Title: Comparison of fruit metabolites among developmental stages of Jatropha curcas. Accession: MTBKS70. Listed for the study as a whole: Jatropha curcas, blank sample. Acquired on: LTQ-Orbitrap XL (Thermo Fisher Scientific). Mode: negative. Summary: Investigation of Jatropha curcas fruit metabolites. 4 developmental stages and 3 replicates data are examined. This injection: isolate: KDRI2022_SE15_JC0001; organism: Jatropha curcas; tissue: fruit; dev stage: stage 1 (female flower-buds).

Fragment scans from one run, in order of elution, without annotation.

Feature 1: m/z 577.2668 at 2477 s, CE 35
mz,intensity
165.1188,5
183.0348,3
207.0267,8
224.9653,100
226.1487,2
243.0861,11
277.3140,16
299.1262,53
317.1616,5

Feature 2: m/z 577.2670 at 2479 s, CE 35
mz,intensity
165.0691,6
183.0716,6
189.1578,1
207.1165,9
224.9790,100
226.0785,2
243.0772,15
278.3456,2
299.0560,47
317.1985,7

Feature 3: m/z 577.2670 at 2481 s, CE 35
mz,intensity
164.9612,4
183.0434,3
207.1069,9
225.0915,100
225.9929,3
243.0980,12
277.3239,19
278.3276,1
299.0040,47
317.0992,6
521.3156,1

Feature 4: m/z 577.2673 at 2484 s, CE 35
mz,intensity
164.9683,4
183.0524,2
207.0641,11
225.0794,100
226.1512,2
242.9906,16
277.2488,19
278.1746,2
299.0320,46
300.2313,2
317.0764,1
469.2495,1
521.6416,2
559.2163,2

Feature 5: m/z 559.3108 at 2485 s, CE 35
mz,intensity
253.2001,6
277.3292,54
512.3756,25
512.9891,100

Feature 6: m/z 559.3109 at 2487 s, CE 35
mz,intensity
253.1543,6
277.2498,43
512.9166,100

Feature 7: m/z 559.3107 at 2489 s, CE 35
mz,intensity
253.1181,6
277.1898,44
512.2904,11
512.9833,100

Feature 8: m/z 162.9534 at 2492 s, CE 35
mz,intensity
97.0298,3
109.0951,1
110.0440,3
119.0629,6
124.9855,100
127.0370,79
134.1760,3
135.0799,7

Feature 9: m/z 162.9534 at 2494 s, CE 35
mz,intensity
89.1142,6
119.1598,7
125.0296,95
126.9939,100
135.1752,3
147.1738,4
160.0556,4

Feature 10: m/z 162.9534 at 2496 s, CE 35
mz,intensity
84.0325,2
125.0918,72
127.0252,100
134.1204,2

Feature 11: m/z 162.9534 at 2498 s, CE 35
mz,intensity
119.1317,15
125.0018,100
127.0381,72

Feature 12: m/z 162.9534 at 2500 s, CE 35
mz,intensity
65.0744,4
118.9722,5
125.0239,95
127.0656,100
135.1063,2
145.0634,4

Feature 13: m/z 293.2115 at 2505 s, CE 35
mz,intensity
171.1864,33
185.1773,6
197.2476,2
231.2811,2
235.2682,2
275.2203,100

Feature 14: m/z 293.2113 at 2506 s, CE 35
mz,intensity
171.1825,32
185.2070,6
211.2330,1
235.1702,3
275.1961,100

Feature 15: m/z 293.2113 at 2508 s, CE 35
mz,intensity
171.1512,30
185.1493,4
197.1232,2
211.1635,2
231.2726,2
235.2388,4
249.2785,1
265.2977,1
275.2827,100

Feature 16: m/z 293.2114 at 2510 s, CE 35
mz,intensity
171.1964,29
183.1381,1
197.2258,2
211.1705,5
231.1833,2
235.2069,4
249.3157,2
265.2516,2
275.2231,100

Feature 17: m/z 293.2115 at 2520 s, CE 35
mz,intensity
97.0786,1
111.0640,2
149.0827,1
167.1051,2
169.1618,2
177.2248,5
179.2270,26
181.2246,7
195.1794,59
196.1667,13
197.1564,1
205.2523,28
223.2786,16
224.1096,16
225.2717,2
231.2726,6
233.1403,3
237.2829,1
239.1555,6
249.2623,18
251.3130,2
255.7906,4
257.3177,2
265.2996,12
275.1885,100

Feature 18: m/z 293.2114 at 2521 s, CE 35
mz,intensity
97.0502,1
109.1107,1
111.0845,2
113.0819,10
167.1574,2
169.1911,2
171.2214,1
177.2058,5
179.2155,24
181.2150,7
195.1476,63
196.1764,15
205.2577,30
207.2535,2
221.1936,2
223.1173,16
224.2376,20
225.2337,2
231.1844,8
233.2014,4
251.1742,2
255.2789,1
256.0411,2
257.1592,1
265.1925,11
275.2140,100

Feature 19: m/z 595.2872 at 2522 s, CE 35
mz,intensity
223.0714,34
241.0119,68
259.1335,3
279.2652,38
315.0295,100
333.1409,12
414.9990,2

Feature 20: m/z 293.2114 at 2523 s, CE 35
mz,intensity
111.1171,2
141.1527,1
149.1716,2
155.1372,1
169.1684,2
177.1406,5
179.1364,25
195.1764,63
196.1913,17
205.1879,29
207.1881,1
223.1833,17
224.1928,21
225.1761,2
231.2564,10
239.2654,4
249.2447,18
254.7669,1
255.8323,3
257.1219,1
265.2520,9
275.1963,100

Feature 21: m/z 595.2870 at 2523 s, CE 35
mz,intensity
171.0626,2
222.9573,36
240.9884,60
259.1135,2
279.2609,39
315.0590,100
333.1447,11
415.1167,2

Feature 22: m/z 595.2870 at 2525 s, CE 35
mz,intensity
171.0605,1
222.9895,34
241.0222,61
259.0809,2
279.2366,44
315.0706,100
332.9813,14
415.3038,4

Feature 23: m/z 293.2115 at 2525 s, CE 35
mz,intensity
113.0857,10
135.0916,1
149.1639,1
155.1826,2
167.1218,3
169.1462,1
177.1982,5
179.1451,24
195.1579,56
196.1315,21
205.1698,31
223.1918,14
224.1817,17
237.2626,1
249.2204,15
251.2190,2
257.2941,2
265.1958,11
275.1898,100

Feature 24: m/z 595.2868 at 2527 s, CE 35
mz,intensity
223.0898,30
241.0332,56
259.0887,3
279.3266,37
315.0632,100
333.0399,10
415.1725,2

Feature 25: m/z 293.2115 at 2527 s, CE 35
mz,intensity
113.1028,11
125.1537,1
139.1232,1
155.1233,1
167.0548,3
169.1329,2
179.2261,26
181.2067,8
195.1669,60
196.2210,17
207.2129,2
223.1305,19
224.1737,20
231.2658,8
239.1879,5
247.2001,1
249.2216,15
251.2743,2
256.0361,3
265.3013,9
275.3007,100

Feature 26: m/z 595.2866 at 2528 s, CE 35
mz,intensity
171.0960,2
222.9971,30
241.0494,61
259.0789,2
279.2302,38
315.0688,100
333.1409,13
415.1263,2
433.1553,1

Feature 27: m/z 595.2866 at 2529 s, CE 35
mz,intensity
222.9892,36
224.1136,6
241.0348,65
242.0544,12
259.0889,3
279.2481,29
280.3494,19
314.9912,100
316.1505,28
332.9904,11
334.0316,2
415.0080,1
416.1982,2

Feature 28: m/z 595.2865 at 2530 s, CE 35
mz,intensity
223.0163,35
224.0722,5
241.0057,59
242.0958,8
259.0997,3
279.2523,25
280.2533,17
315.0426,100
316.0401,22
333.0190,11
334.1685,2
415.2185,2
416.2596,1

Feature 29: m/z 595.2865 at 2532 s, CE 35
mz,intensity
222.9894,33
241.0067,61
259.1375,3
279.3040,38
315.0699,100
333.0311,11
414.9070,2

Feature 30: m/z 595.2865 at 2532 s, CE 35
mz,intensity
223.0250,34
224.0430,6
241.0190,60
242.0743,12
259.0846,2
279.2380,26
315.0434,100
316.1411,26
333.0374,9
334.1434,3
415.2077,2
416.2386,1

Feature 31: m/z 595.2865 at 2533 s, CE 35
mz,intensity
223.1030,31
241.0237,61
259.0725,4
315.0285,100
333.1258,10
415.1418,2

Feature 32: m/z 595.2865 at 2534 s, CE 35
mz,intensity
223.0026,35
224.0916,7
241.0678,68
242.0946,13
259.1175,2
279.2619,27
280.3205,21
315.0402,100
316.1262,33
333.0657,11
334.1214,2
415.1325,2

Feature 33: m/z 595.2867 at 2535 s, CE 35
mz,intensity
223.0224,29
241.0903,62
259.2048,2
279.3050,33
315.1127,100
333.0994,11
415.0632,3

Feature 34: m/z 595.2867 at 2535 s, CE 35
mz,intensity
170.8694,1
222.9703,33
224.0714,8
241.0042,62
242.0780,11
259.1215,2
279.2595,24
280.3018,24
315.0835,100
316.0812,30
333.0909,10
334.1853,4
415.2715,3
416.4587,1

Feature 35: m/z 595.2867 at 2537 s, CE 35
mz,intensity
223.0643,33
240.9975,55
259.0933,2
279.2440,39
315.1487,100
333.1126,13
415.1918,2

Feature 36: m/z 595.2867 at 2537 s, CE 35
mz,intensity
222.9853,36
224.0933,6
241.0484,67
242.1022,11
259.0090,2
279.2778,29
280.2487,18
315.0412,100
316.1420,29
333.1280,10
334.1744,3
415.2106,2
416.1026,1

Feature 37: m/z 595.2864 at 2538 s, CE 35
mz,intensity
223.0324,33
240.9958,64
259.1057,2
279.2375,40
315.0503,100
333.0873,11
415.1390,2

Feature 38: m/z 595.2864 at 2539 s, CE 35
mz,intensity
171.0272,1
223.0768,36
224.0901,5
241.0712,72
242.1496,12
259.0051,3
279.2659,23
280.2725,24
315.0044,100
316.0918,29
333.0364,10
334.1037,4
415.1867,2
416.2620,3

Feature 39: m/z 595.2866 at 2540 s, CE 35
mz,intensity
223.1243,36
241.0586,54
259.0764,3
279.3112,36
315.0274,100
333.1118,11
415.1706,2

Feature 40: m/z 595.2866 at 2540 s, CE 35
mz,intensity
223.0192,36
224.0484,6
241.0574,64
242.0956,6
259.0878,3
279.2882,32
315.0559,100
316.1357,24
333.0846,11
334.2067,3
415.1808,3
416.2850,2

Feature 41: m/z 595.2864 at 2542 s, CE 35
mz,intensity
222.9768,27
240.9933,60
259.0941,2
279.2813,33
315.1356,100
333.1346,8

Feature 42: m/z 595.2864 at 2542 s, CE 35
mz,intensity
223.0106,38
224.1014,7
240.9715,74
242.1151,15
259.1269,4
279.1821,23
280.3009,26
315.0474,100
316.1401,34
333.0028,10
334.1227,4
415.2096,1
416.2027,2

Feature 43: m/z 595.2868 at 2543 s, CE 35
mz,intensity
170.9894,2
222.9861,34
241.0439,64
259.1736,2
279.2397,36
315.1304,100
333.1324,11
415.1013,1

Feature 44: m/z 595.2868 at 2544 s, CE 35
mz,intensity
171.0732,2
223.1067,37
224.1286,8
241.0639,64
242.1072,15
259.1104,2
279.2773,24
280.3137,22
315.0002,100
316.1740,41
333.0987,11
334.1558,6
415.2302,1
416.2114,3

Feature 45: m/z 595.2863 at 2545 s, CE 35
mz,intensity
222.9965,29
241.0289,63
259.0614,2
279.3273,37
315.0664,100
333.1351,10
415.1112,2

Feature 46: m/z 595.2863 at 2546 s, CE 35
mz,intensity
223.0588,37
223.9886,10
241.0202,75
242.0624,21
259.1763,5
260.3110,1
279.1815,24
280.2834,33
315.0457,100
316.0523,44
333.1448,12
334.1311,3
416.3872,2
434.3129,1

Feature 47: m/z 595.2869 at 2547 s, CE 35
mz,intensity
223.0103,30
241.0902,56
258.9672,3
279.3435,37
315.0744,100
333.0126,10
415.0491,2

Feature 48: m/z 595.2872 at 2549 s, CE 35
mz,intensity
170.9104,1
222.9971,33
240.9870,57
259.1323,3
279.1923,36
315.1470,100
333.1451,12
415.1445,1

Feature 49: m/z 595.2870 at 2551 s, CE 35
mz,intensity
223.0864,34
241.0545,67
259.1060,2
279.3307,35
315.0009,100
333.1345,8
415.1375,3

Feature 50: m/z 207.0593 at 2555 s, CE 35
mz,intensity
74.0783,40
109.1200,6
134.0088,2
149.9207,1
161.0869,2
163.1317,4
163.9897,1
173.0466,100
189.0505,6

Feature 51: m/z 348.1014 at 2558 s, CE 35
mz,intensity
207.1102,100
270.0394,1
304.0538,88
